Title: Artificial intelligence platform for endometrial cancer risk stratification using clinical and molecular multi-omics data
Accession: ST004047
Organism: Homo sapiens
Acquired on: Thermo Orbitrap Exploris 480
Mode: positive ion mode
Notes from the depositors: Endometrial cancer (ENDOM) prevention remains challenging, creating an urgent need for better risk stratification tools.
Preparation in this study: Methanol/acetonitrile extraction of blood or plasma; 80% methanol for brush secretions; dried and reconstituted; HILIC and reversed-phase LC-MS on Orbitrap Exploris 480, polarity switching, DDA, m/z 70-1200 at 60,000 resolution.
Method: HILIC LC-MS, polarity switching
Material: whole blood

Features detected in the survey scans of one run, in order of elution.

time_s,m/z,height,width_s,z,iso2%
116,195.076,1.3e6,13,-,-
116,764.522,1.1e6,13,-,-
116,623.503,7.6e5,17,-,-
116,467.372,7.2e5,9,-,-
116,489.356,5.1e5,8,-,-
116,529.425,5.1e5,9,-,-
116,555.441,4.7e5,7,-,-
116,128.082,4.7e5,11,-,-
116,279.093,4.7e5,5,-,-
117,564.359,1.5e6,23,1,-
117,433.367,9.2e5,22,-,-
117,491.372,6.7e5,15,-,-
117,549.451,6.1e5,6,-,-
117,515.372,4.7e5,11,-,-
117,281.248,7.9e5,16,-,-
117,505.424,6.6e5,17,-,-
117,740.522,6.5e5,11,-,-
118,167.093,1.3e6,15,-,-
118,237.114,5.9e5,5,-,-
118,473.363,5.2e5,5,-,-
119,754.538,6.1e6,18,-,-
119,84.286,5.9e6,5,-,-
119,87.401,4.1e6,13,-,-
119,87.288,4.1e6,16,-,-
119,824.554,3.7e6,15,-,-
119,87.512,2.0e6,17,-,-
119,372.243,8.8e5,5,-,-
119,429.336,6.6e5,6,-,-
119,766.535,6.0e5,18,-,-
119,297.242,5.6e5,8,-,-
119,87.623,5.3e5,14,-,-
119,776.521,5.0e5,7,-,-
119,84.397,3.1e6,5,-,-
119,242.284,2.2e6,9,1,-
119,464.283,6.5e5,11,-,-
119,137.071,6.3e5,30,-,-
119,137.046,6.2e5,15,-,-
120,163.148,1.0e6,9,-,-
120,234.206,8.4e5,20,-,-
120,826.559,6.6e5,10,-,-
120,517.388,6.2e5,13,-,-
120,88.022,6.0e5,11,-,-
120,95.086,5.6e5,17,-,-
121,81.045,2.2e6,46,-,-
121,245.096,5.8e5,14,-,-
121,114.066,5.3e5,16,-,-
121,755.541,3.0e6,18,-,-
121,771.571,1.7e6,12,-,-
121,266.173,1.5e6,12,-,-
122,773.588,3.2e6,15,1,-
122,71.060,9.0e5,25,-,-
122,822.593,6.1e5,8,-,-
123,122.071,2.1e6,5,-,-
123,185.092,6.4e5,9,-,-
123,85.076,5.5e5,5,-,-
123,180.175,2.8e6,9,-,-
123,244.191,2.6e6,11,-,-
123,332.331,9.7e5,12,-,-
123,181.159,9.2e5,16,-,-
123,72.044,7.1e5,6,-,-
123,184.068,5.5e5,7,-,-
123,154.123,5.2e5,3,-,-
124,198.185,3.1e6,9,-,-
124,231.251,2.6e6,18,-,-
124,97.040,1.6e6,45,-,-
124,181.097,1.2e6,10,-,-
124,220.108,8.5e5,9,-,-
125,130.065,2.1e6,22,-,-
125,608.385,1.2e6,22,-,-
125,746.602,8.5e5,14,-,-
125,749.513,7.0e5,8,-,-
125,81.070,6.3e5,15,-,-
125,91.054,6.1e5,9,-,-
125,517.387,4.8e5,3,-,-
125,172.153,1.5e6,9,-,-
125,454.389,8.2e5,15,-,-
125,114.091,5.4e5,9,-,-
125,221.092,5.3e5,7,-,-
126,304.300,4.9e6,12,1,-
126,125.071,2.4e6,56,-,-
127,745.593,2.6e6,15,-,-
127,110.071,1.8e6,47,-,-
127,99.055,1.7e6,40,-,-
127,799.537,1.5e6,17,-,-
127,760.668,5.0e5,12,-,-
127,84.621,1.3e6,13,-,-
127,391.357,6.2e5,4,-,-
128,770.567,2.9e6,14,-,-
128,496.340,8.3e5,18,-,-
129,744.590,4.2e6,15,-,-
129,84.509,2.7e6,14,-,-
129,84.510,2.1e6,16,-,-
129,189.644,1.2e6,15,-,-
129,88.503,8.5e5,18,-,-
129,114.066,5.1e5,4,-,-
129,185.077,1.6e6,21,-,-
129,189.895,6.3e5,15,-,-
130,742.537,6.3e5,13,-,-
131,758.451,2.1e6,13,-,-
131,721.478,1.4e6,16,-,-
131,757.512,7.0e5,11,-,-
131,758.498,5.3e6,12,1,15
131,84.062,2.5e6,16,-,-
131,122.071,1.9e6,28,-,-
131,747.571,9.6e5,12,-,-
131,737.450,9.0e5,17,-,-
132,795.512,1.1e6,15,-,-
132,757.601,7.2e5,13,-,-
132,130.159,6.0e5,11,-,-
133,718.575,6.4e5,10,-,-
134,88.022,4.8e5,15,-,-
135,794.510,1.7e6,15,-,-
135,284.331,8.5e5,7,-,-
135,211.119,6.3e5,9,-,-
135,72.044,8.7e5,13,-,-
135,170.071,6.3e5,19,-,-
135,81.171,5.2e5,3,-,-
135,181.159,4.7e5,13,-,-
136,453.368,4.9e6,9,1,-
136,582.246,1.0e6,9,-,-
136,174.079,6.3e5,19,-,-
136,825.561,6.2e5,5,-,-
136,738.457,6.0e5,3,-,-
137,172.087,8.2e5,54,-,-
137,84.081,2.7e6,22,-,-
137,208.170,2.3e6,89,-,-
137,844.523,1.1e6,8,-,-
137,210.185,9.3e5,8,-,-
137,81.395,8.8e5,11,-,-
137,766.534,8.3e5,15,-,-
137,547.435,8.1e5,22,-,-
137,452.373,7.6e5,15,-,-
137,575.500,7.3e5,9,-,-
137,663.453,5.6e5,11,-,-
137,82.729,4.6e5,9,-,-
138,752.520,2.0e6,7,1,-
138,288.254,1.6e6,17,-,-
138,573.451,1.3e6,17,1,-
138,491.372,1.2e6,16,1,-
138,583.254,1.2e6,15,1,-
138,619.491,1.1e6,7,1,-
138,770.508,1.1e6,7,-,-
138,652.411,1.1e6,20,-,-
138,81.171,1.0e6,7,-,-
138,581.239,9.6e5,8,-,-
138,728.523,9.4e5,9,1,-
138,838.510,8.4e5,7,-,-
138,236.123,8.2e5,9,-,-
138,561.413,7.7e5,7,-,-
138,547.218,7.6e5,10,-,-
138,91.054,6.9e5,25,-,-
138,589.445,6.4e5,4,-,-
138,616.464,6.2e5,5,-,-
138,802.536,5.4e5,8,-,-
138,571.435,5.4e5,6,-,-
138,854.482,5.1e5,7,-,-
138,848.557,5.1e5,5,-,-
138,161.132,4.8e5,15,-,-
139,617.475,1.5e6,8,1,-
139,768.494,9.6e5,5,1,-
139,523.434,7.7e5,16,-,-
139,615.460,7.2e5,7,-,-
139,584.488,7.0e5,7,-,-
139,228.269,6.6e5,7,-,-
139,639.539,6.5e5,7,-,-
139,826.595,5.9e5,11,-,-
139,563.428,5.9e5,13,-,-
139,442.161,5.8e5,9,-,-
139,594.480,5.6e5,16,-,-
139,506.428,5.0e5,15,-,-
139,174.066,4.9e5,16,-,-
139,595.493,1.2e6,15,1,-
139,633.448,9.0e5,9,-,-
139,514.446,8.3e5,5,-,-
139,549.451,7.6e5,16,-,-
139,846.538,6.0e5,5,-,-
139,261.222,5.1e5,14,-,-
140,235.119,5.5e6,14,-,-
140,331.205,1.6e6,18,-,-
140,640.551,1.6e6,11,1,-
140,735.570,1.1e6,8,-,-
140,465.357,1.0e6,16,-,-
140,638.535,9.2e5,11,-,-
140,591.461,9.2e5,16,-,-
140,295.227,8.6e5,16,-,-
140,642.565,8.5e5,7,1,-
140,845.528,5.8e5,5,-,-
140,510.415,5.5e5,11,-,-
140,451.378,5.1e5,9,-,-
140,209.154,5.0e5,12,-,-
140,533.383,4.9e5,15,-,-
140,419.352,4.8e5,17,-,-
140,840.512,4.7e5,4,-,-
140,582.473,4.7e5,6,-,-
141,577.482,5.9e6,25,1,-
141,469.388,2.9e6,23,1,-
141,405.373,1.7e6,19,1,-
141,435.346,1.4e6,13,-,-
141,593.477,1.2e6,13,-,-
141,429.336,1.1e6,17,1,-
141,162.066,8.2e5,29,-,-
141,531.441,8.1e5,19,-,-
141,580.501,6.8e5,13,-,-
141,653.414,5.6e5,10,-,-
141,84.044,5.1e5,13,-,-
141,121.101,4.8e5,12,-,-
141,539.429,4.8e5,16,-,-
141,175.050,4.5e5,13,-,-
141,258.279,2.5e6,6,1,-
141,415.357,2.2e6,15,1,-
141,433.367,2.1e6,25,-,-
141,522.423,1.6e6,22,-,-
141,391.357,1.3e6,23,1,-
141,291.232,8.6e5,8,-,-
141,221.092,7.1e5,21,-,-
141,234.043,5.4e5,13,-,-
141,113.046,4.7e5,17,-,-
142,519.404,2.1e6,24,-,-
142,576.470,1.6e6,21,-,-
142,372.243,1.0e6,12,-,-
142,81.070,8.9e5,15,-,-
142,297.242,7.2e5,22,-,-
142,564.462,5.9e5,13,-,-
142,823.567,4.9e5,8,-,-
142,478.397,4.6e5,13,-,-
142,126.066,4.5e5,14,-,-
143,112.896,1.3e6,22,-,-
144,559.472,3.9e6,17,1,-
144,575.467,3.4e6,25,-,-
144,557.456,3.0e6,20,1,-
144,447.347,2.1e6,22,-,-
144,437.149,1.1e6,15,-,-
144,445.331,9.1e5,18,-,-
144,562.491,7.2e5,14,-,-
144,774.562,5.6e5,7,-,-
145,503.409,3.2e6,20,-,-
145,501.394,2.8e6,25,1,-
145,449.363,1.6e6,19,-,-
145,475.378,1.3e6,23,-,-
145,505.425,1.2e6,19,-,-
145,822.563,1.1e6,11,-,-
145,477.394,9.5e5,19,-,-
145,533.456,5.6e5,16,-,-
145,221.154,5.4e5,11,-,-
145,407.315,4.8e5,10,-,-
145,114.893,4.7e5,11,-,-
145,279.232,5.9e6,21,-,-
145,277.216,2.4e6,19,-,-
145,706.538,1.7e6,7,1,-
145,579.498,1.5e6,18,-,-
145,403.357,1.5e6,23,-,-
145,704.522,1.1e6,7,1,-
145,529.425,9.9e5,17,-,-
145,205.159,6.0e5,19,-,-
145,457.367,5.9e5,18,-,-
145,824.575,5.5e5,6,-,-
145,242.284,4.9e5,5,-,-
145,379.284,4.8e5,17,-,-
145,515.372,4.5e5,15,-,-
146,251.201,1.7e6,26,1,-
146,561.487,1.6e6,18,-,-
146,175.087,1.5e6,32,-,-
146,334.295,9.1e5,12,-,-
146,191.082,7.7e5,26,-,-
146,245.227,6.2e5,15,-,-
146,417.336,4.5e5,15,-,-
147,223.169,1.6e6,20,-,-
147,200.237,1.0e6,5,-,-
147,137.046,9.5e5,13,-,-
147,413.342,6.7e5,6,-,-
147,411.326,4.5e5,17,-,-
147,464.283,1.1e6,24,-,-
147,421.331,7.6e5,16,-,-
147,799.567,7.0e5,7,-,-
147,138.055,6.9e5,10,-,-
147,278.220,5.0e5,17,-,-
148,504.413,1.1e6,19,-,-
148,431.352,1.1e6,17,-,-
148,448.342,8.9e5,23,-,-
149,212.165,1.5e6,20,-,-
149,220.108,9.6e5,19,-,-
149,520.407,7.9e5,19,-,-
149,555.441,6.7e5,7,-,-
149,521.420,4.4e6,22,-,-
149,428.374,1.9e6,20,1,-
149,798.564,1.1e6,8,-,-
149,463.341,8.3e5,18,-,-
149,878.568,7.4e5,6,1,-
149,485.399,7.0e5,13,-,-
149,450.359,6.4e5,22,-,-
149,154.097,5.7e5,15,-,-
149,283.104,4.6e5,8,-,-
150,358.228,7.7e5,7,-,-
150,214.253,7.1e5,6,-,-
150,541.462,5.1e5,18,-,-
150,207.174,4.8e5,15,-,-
151,151.061,5.7e6,13,1,-
151,127.050,8.4e5,17,-,-
151,715.064,6.7e5,11,-,-
151,495.404,4.9e5,17,-,-
151,712.069,6.8e5,5,-,-
151,772.547,5.8e5,6,-,-
151,874.666,5.3e5,8,1,-
152,203.081,7.1e5,19,-,-
153,104.107,9.4e5,13,-,-
153,202.216,1.5e6,10,-,-
153,473.362,1.4e6,18,-,-
153,85.175,1.2e6,4,-,-
153,696.438,1.1e6,13,-,-
153,493.388,1.0e6,21,-,-
153,774.543,9.2e5,4,-,-
153,157.076,8.3e5,17,-,-
153,552.060,6.7e5,8,-,-
154,848.651,1.6e6,7,1,-
154,776.558,7.2e5,6,-,-
154,535.399,7.1e5,20,-,-
154,842.603,6.7e5,9,-,-
154,403.320,4.9e5,18,-,-
154,859.603,2.7e6,9,-,-
154,844.621,1.4e6,11,1,-
154,748.526,1.4e6,7,-,-
154,467.372,9.2e5,16,-,-
154,819.563,8.6e5,5,-,-
154,796.526,8.5e5,3,-,-
154,553.058,8.3e5,6,-,-
154,274.275,7.0e5,4,-,-
154,489.357,6.8e5,23,-,-
154,91.068,5.7e5,3,-,-
155,89.843,5.1e6,4,-,-
155,860.614,2.6e6,8,1,-
155,846.637,1.9e6,7,1,-
155,92.621,1.3e6,7,-,-
155,778.576,1.1e6,5,-,-
155,751.546,8.6e5,4,-,-
155,92.397,7.7e5,3,-,-
155,419.315,7.4e5,13,-,-
155,537.414,6.7e5,22,-,-
155,186.060,6.1e5,9,-,-
156,84.081,6.0e6,37,-,-
156,95.086,9.9e5,6,-,-
156,90.957,8.8e5,7,-,-
157,822.637,4.5e6,8,1,-
157,858.599,4.0e6,11,-,-
157,357.279,1.4e6,5,-,-
157,713.067,1.4e6,11,1,-
157,258.280,5.8e6,6,-,-
157,821.628,5.2e6,9,-,-
157,92.510,2.3e6,7,-,-
157,750.542,2.0e6,10,-,-
157,88.402,1.7e6,8,-,-
157,280.235,1.4e6,22,-,-
157,92.286,9.8e5,7,-,-
158,844.525,4.7e6,9,1,-
158,848.556,1.6e6,5,-,-
158,820.583,6.1e6,7,1,-
158,92.734,4.2e6,9,-,-
158,88.290,3.3e6,9,-,-
158,764.558,3.0e6,11,1,-
158,92.845,2.5e6,8,-,-
158,724.527,1.4e6,3,-,-
158,132.102,8.9e5,4,-,-
159,89.955,5.5e6,9,-,-
159,90.179,4.7e6,8,-,-
159,797.585,3.7e6,7,-,-
159,86.729,3.1e6,3,-,-
159,100.076,2.5e6,11,-,-
159,807.671,2.3e6,6,-,-
159,88.066,1.4e6,9,-,-
160,200.237,2.6e6,5,-,-
160,795.572,1.6e6,8,-,-
160,89.395,1.7e6,9,-,-
160,752.558,1.3e6,11,-,-
161,820.524,5.8e6,9,1,-
161,130.159,3.1e6,4,-,-
161,85.399,1.8e6,8,-,-
161,195.644,1.5e6,7,-,-
162,792.550,5.7e6,8,1,-
162,425.345,4.0e6,13,-,-
162,464.282,1.3e6,4,-,-
162,740.558,2.1e6,5,-,-
162,772.622,1.7e6,6,-,-
162,766.536,1.4e6,5,-,-
163,86.729,4.7e6,7,-,-
163,802.535,2.5e6,7,-,-
164,768.552,5.4e6,7,1,-
164,782.492,4.9e6,9,-,-
164,798.596,3.0e6,9,-,-
164,86.840,2.3e6,11,-,-
164,781.510,2.0e6,5,-,-
164,87.512,4.5e6,9,-,-
164,822.537,2.1e6,7,-,-
165,231.251,3.6e6,7,-,-
165,752.520,1.8e6,7,-,-
166,84.510,5.3e6,7,-,-
166,779.540,5.2e6,7,-,-
166,758.451,3.5e6,7,-,-
166,86.097,3.3e6,13,-,-
166,84.621,2.7e6,4,-,-
166,84.062,5.0e6,7,-,-
166,757.511,1.7e6,6,-,-
